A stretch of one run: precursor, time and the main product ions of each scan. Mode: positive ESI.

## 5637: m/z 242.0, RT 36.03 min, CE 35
#mz|relative abundance
224.0|70
223.3|90
205.2|78
200.8|999

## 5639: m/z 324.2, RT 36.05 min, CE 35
#mz|relative abundance
268.2|999

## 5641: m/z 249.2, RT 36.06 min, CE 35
#mz|relative abundance
230.9|108
202.9|53
174.9|120
173.0|999
132.7|42
116.8|59
114.9|191
100.9|79

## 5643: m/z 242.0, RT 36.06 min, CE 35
#mz|relative abundance
224.1|130
223.1|150
206.2|310
201.0|999
170.1|246
122.6|77
56.8|95

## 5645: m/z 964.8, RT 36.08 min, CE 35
#mz|relative abundance
928.8|920
895.5|999
808.1|629

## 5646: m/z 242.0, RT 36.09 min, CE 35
#mz|relative abundance
224.1|55
205.7|83
200.8|999
159.3|41

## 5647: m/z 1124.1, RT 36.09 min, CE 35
#mz|relative abundance
1095.8|999
1079.4|335
891.1|503
671.7|335
649.8|477

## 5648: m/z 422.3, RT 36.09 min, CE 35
#mz|relative abundance
405.4|92
404.2|104
398.4|163
391.2|999
349.0|125
330.0|336
323.8|107

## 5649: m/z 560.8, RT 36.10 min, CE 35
#mz|relative abundance
550.7|405
543.1|126
534.0|639
528.5|221
527.7|407
518.9|321
503.2|734
486.6|186
474.9|137
474.1|999
329.0|257
311.6|119
281.2|206

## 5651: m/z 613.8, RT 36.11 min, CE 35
#mz|relative abundance
596.6|729
595.9|850
595.1|999
464.4|272

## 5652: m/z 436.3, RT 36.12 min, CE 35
#mz|relative abundance
406.3|55
404.5|114
391.2|999
331.9|84

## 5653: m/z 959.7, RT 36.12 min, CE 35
#mz|relative abundance
942.8|954
940.5|999

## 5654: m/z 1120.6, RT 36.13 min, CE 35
#mz|relative abundance
1120.5|224
1084.9|158
1049.0|282
990.4|212
878.0|999
666.4|243
348.9|480

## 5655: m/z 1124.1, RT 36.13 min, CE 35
#mz|relative abundance
829.6|999
736.9|619
529.2|902

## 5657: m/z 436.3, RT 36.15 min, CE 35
#mz|relative abundance
419.3|49
391.1|999
355.6|49

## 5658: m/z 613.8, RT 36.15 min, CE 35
#mz|relative abundance
603.7|405
598.4|174
595.9|999
567.6|363
497.6|135
284.2|342

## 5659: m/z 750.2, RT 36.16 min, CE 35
#mz|relative abundance
732.7|462
731.7|552
728.5|764
712.1|552
704.1|405
391.3|999
283.6|391

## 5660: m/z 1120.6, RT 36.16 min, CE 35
#mz|relative abundance
719.0|360
444.5|999

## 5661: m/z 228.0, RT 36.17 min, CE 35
#mz|relative abundance
219.0|113
200.1|57
187.0|999

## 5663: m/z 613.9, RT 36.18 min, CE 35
#mz|relative abundance
595.9|999
577.7|398
332.7|166
303.6|756

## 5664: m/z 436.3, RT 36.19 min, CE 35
#mz|relative abundance
418.7|60
399.4|57
395.1|40
392.4|64
391.1|999
388.2|45
188.6|101
149.2|51

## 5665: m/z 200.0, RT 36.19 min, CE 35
#mz|relative abundance
182.0|84
158.9|999

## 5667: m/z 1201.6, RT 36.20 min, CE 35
#mz|relative abundance
1195.0|999
809.5|914
681.8|539
486.1|751

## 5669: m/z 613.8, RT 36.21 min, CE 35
#mz|relative abundance
608.2|999
596.2|976
594.3|412
573.9|729
573.0|274
571.2|916
567.7|944
539.0|895
523.7|549
464.5|894
254.3|314

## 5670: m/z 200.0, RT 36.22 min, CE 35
#mz|relative abundance
164.5|84
158.9|999
108.0|41
71.9|71

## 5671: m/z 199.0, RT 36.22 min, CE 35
#mz|relative abundance
181.2|186
163.2|182
157.9|999
157.2|401
156.0|230
142.2|114
135.2|302
129.3|202
123.9|328
114.1|454
111.1|153
83.0|795
70.0|133

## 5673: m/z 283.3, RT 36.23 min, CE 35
#mz|relative abundance
266.1|42
265.2|999
263.1|71
247.2|287
241.9|129
241.2|132
239.0|54
222.1|50
213.1|202
199.2|127
191.1|51
183.1|45
177.0|77
171.0|40
167.0|64
163.1|80
143.2|45
135.1|62
130.3|103
121.1|59
95.0|96

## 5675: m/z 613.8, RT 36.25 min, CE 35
#mz|relative abundance
578.2|332
568.8|999
532.1|408
299.2|169

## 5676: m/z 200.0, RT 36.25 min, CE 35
#mz|relative abundance
182.0|154
158.9|999
140.9|46
114.9|56

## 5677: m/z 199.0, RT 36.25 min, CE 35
#mz|relative abundance
181.0|293
179.9|45
157.9|999
156.3|94
155.2|51
140.2|100
124.1|71
122.3|94
121.0|72
115.3|52
110.8|88
100.1|122
97.9|128
96.7|133
94.9|121
93.0|143
87.0|72
83.0|133
80.8|175

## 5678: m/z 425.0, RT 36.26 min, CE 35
#mz|relative abundance
407.5|719
389.2|208
384.3|243
316.3|433
253.2|408
227.1|220
206.2|999

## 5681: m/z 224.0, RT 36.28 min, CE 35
#mz|relative abundance
207.2|546
200.9|52
182.8|999
177.7|52
175.0|47

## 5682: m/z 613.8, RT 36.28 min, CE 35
#mz|relative abundance
595.4|999
213.5|550

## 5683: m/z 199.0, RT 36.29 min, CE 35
#mz|relative abundance
181.1|282
157.9|999
156.3|95
141.1|105
139.0|177
135.3|44
128.2|195
124.1|104
120.9|137
114.2|86
113.6|84
110.9|42
97.1|165
94.1|113
87.0|59
86.0|75
82.0|138
81.1|171

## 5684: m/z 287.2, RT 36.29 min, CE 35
#mz|relative abundance
280.4|430
268.9|999
245.9|236
241.6|260
229.1|308
224.8|941
161.1|715
98.7|206

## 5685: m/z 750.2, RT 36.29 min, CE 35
#mz|relative abundance
466.0|999
450.5|207

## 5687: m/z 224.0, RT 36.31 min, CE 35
#mz|relative abundance
207.1|736
201.0|59
183.0|999

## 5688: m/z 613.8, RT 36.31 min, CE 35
#mz|relative abundance
600.6|619
595.5|999
578.6|345
573.1|934
570.0|176
567.4|627
507.5|573
392.4|176
307.8|145

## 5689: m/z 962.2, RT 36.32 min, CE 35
#mz|relative abundance
329.0|999

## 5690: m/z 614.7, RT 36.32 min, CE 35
#mz|relative abundance
580.0|433
578.1|999
569.1|557

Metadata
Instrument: LTQ-FT (Thermo Fisher Scientific)
This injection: blank or medium control
Project: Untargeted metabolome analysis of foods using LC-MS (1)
